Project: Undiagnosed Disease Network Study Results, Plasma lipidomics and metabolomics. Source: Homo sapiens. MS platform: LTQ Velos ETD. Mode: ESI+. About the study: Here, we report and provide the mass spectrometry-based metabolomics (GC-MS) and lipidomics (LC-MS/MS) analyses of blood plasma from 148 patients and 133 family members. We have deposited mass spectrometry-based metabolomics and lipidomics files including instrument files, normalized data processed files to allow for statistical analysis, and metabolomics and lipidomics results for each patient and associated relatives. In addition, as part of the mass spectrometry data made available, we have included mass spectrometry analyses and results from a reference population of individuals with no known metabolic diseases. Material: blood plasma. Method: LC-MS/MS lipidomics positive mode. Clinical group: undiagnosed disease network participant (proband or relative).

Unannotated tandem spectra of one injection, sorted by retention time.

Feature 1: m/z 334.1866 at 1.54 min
idx	MZ	I
1	99.1368	1770
2	101.1262	2514
3	111.1386	1477
4	113.0394	1572
5	115.0305	2607
6	123.1382	1985
7	125.0117	1270
8	131.0638	1024
9	149.0635	1418
10	153.1711	1361
11	155.1383	947
12	157.0947	1894
13	167.1387	1477
14	169.1183	3022
15	171.1228	2713
16	187.0869	687
17	267.0961	917
18	271.1987	1402
19	274.3298	779
20	299.0272	2935
21	316.3340	4736
22	317.1205	9999

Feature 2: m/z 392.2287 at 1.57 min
idx	MZ	I
1	97.0190	1802
2	99.1313	2013
3	101.0897	574
4	111.1176	1145
5	113.0379	2360
6	115.1536	752
7	123.1289	1217
8	127.1517	727
9	141.1196	715
10	157.1276	2298
11	165.1807	603
12	171.2120	833
13	243.1667	744
14	262.0780	947
15	329.1597	926
16	335.2874	614
17	341.2958	1224
18	346.3061	588
19	356.3656	650
20	357.2226	3219
21	374.2886	4792
22	375.1863	9999

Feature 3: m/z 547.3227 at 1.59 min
idx	MZ	I
1	341.1629	828
2	343.1478	758
3	372.9889	772
4	387.0272	676
5	415.3092	1103
6	417.2473	3120
7	427.1815	1149
8	449.1182	1078
9	453.2545	676
10	459.2816	752
11	484.3487	739
12	487.2702	1914
13	489.2659	1565
14	503.3618	1072
15	511.2643	877
16	512.2338	2430
17	515.3740	610
18	528.6703	1334
19	529.3281	5297
20	530.2521	5444
21	538.8981	1648
22	547.3253	9999

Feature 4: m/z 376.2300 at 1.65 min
idx	MZ	I
1	97.0881	801
2	99.0539	2837
3	101.0679	437
4	111.0601	475
5	113.0214	839
6	115.0651	725
7	123.0313	690
8	125.1103	337
9	141.0878	414
10	157.0225	4096
11	169.1242	526
12	215.0194	320
13	246.1524	329
14	299.1929	700
15	301.1109	389
16	313.1976	385
17	316.1604	455
18	331.2363	455
19	341.1018	3740
20	357.2793	318
21	358.4261	2115
22	359.1903	9999

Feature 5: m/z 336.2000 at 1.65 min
idx	MZ	I
1	97.0645	9999
2	99.0439	4501
3	101.0604	4512
4	115.0737	2889
5	123.0811	5416
6	131.0716	4782
7	137.0952	3546
8	162.1280	4188
9	164.1070	6272
10	212.9622	3064
11	222.1488	5328
12	248.2204	3874
13	303.3107	3383
14	318.2087	6959

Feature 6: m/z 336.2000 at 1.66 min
idx	MZ	I
1	97.1152	662
2	111.1207	966
3	113.1359	891
4	115.1181	985
5	123.1375	801
6	159.1237	715
7	169.1073	1240
8	204.1197	779
9	248.1978	835
10	261.3065	611
11	273.2614	695
12	276.3153	1497
13	277.2589	947
14	278.1918	1077
15	280.3131	737
16	285.3085	771
17	290.2984	1138
18	300.3490	1919
19	301.2166	2325
20	308.2670	651
21	318.2249	9999
22	319.2891	6135

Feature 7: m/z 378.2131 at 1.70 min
idx	MZ	I
1	95.1062	1339
2	97.0990	6217
3	99.0943	6742
4	109.1078	1545
5	111.0700	3534
6	113.0872	3292
7	115.0896	5551
8	123.0993	3010
9	125.1339	1956
10	141.1825	3725
11	142.1738	1132
12	157.1654	6201
13	171.1581	1576
14	231.2024	1341
15	248.1770	5876
16	301.3001	1157
17	318.2201	1514
18	336.3261	1106
19	342.3455	1265
20	343.1282	1592
21	360.2213	8425
22	361.2792	9999

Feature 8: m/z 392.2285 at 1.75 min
idx	MZ	I
1	97.1015	1610
2	99.0198	2037
3	101.0501	1023
4	109.1457	819
5	111.0341	1705
6	113.0956	2475
7	115.1411	1187
8	123.0577	1651
9	127.0825	1099
10	149.0761	970
11	157.0784	2498
12	169.1755	850
13	171.1047	702
14	219.1502	873
15	315.2424	733
16	329.0399	1535
17	332.1339	1111
18	341.3208	819
19	356.2568	767
20	357.2379	3114
21	374.2876	6172
22	375.2571	9999

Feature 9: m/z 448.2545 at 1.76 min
idx	MZ	I
1	97.0761	1031
2	99.0947	1334
3	101.1186	644
4	109.0463	1000
5	111.0903	730
6	113.0688	1204
7	115.0775	1166
8	123.0255	1104
9	125.0474	858
10	141.1513	1127
11	157.0935	1299
12	169.1498	2712
13	187.1229	773
14	204.1227	774
15	318.2135	3354
16	371.3148	1394
17	381.3157	700
18	385.2472	762
19	397.2838	860
20	413.2221	2663
21	430.2800	2568
22	431.1909	9999

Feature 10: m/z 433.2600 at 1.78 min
idx	MZ	I
1	111.1037	468
2	113.0536	740
3	123.1230	614
4	209.1089	466
5	289.1633	558
6	303.2971	1026
7	320.9919	1205
8	322.8912	1181
9	329.3202	769
10	345.2983	815
11	356.3611	456
12	361.2925	507
13	369.3816	404
14	370.2355	635
15	373.1617	1216
16	375.1473	467
17	387.3028	1349
18	389.3621	643
19	397.2294	1357
20	398.2443	1376
21	415.3112	6984
22	416.2360	9999

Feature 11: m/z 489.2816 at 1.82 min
idx	MZ	I
1	285.0035	787
2	297.1282	1078
3	299.1419	1069
4	359.2996	1801
5	369.2340	1320
6	391.1938	1844
7	399.1213	891
8	401.2083	1200
9	415.2456	1385
10	426.2823	952
11	427.3447	915
12	429.3279	2141
13	431.2345	1276
14	438.0766	1042
15	443.2855	1326
16	444.2975	786
17	453.4696	1512
18	454.3634	2489
19	455.3813	1007
20	471.2859	9999
21	472.3831	8490
22	480.8421	7651

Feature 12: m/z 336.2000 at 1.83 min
idx	MZ	I
1	95.0868	3831
2	97.0647	8519
3	99.0441	3893
4	101.0591	4216
5	123.0802	4017
6	131.0702	7051
7	138.0919	3982
8	139.0460	2692
9	162.1254	3130
10	164.1075	7646
11	203.1278	3085
12	272.1801	2938
13	318.2069	9999
14	321.1462	2971
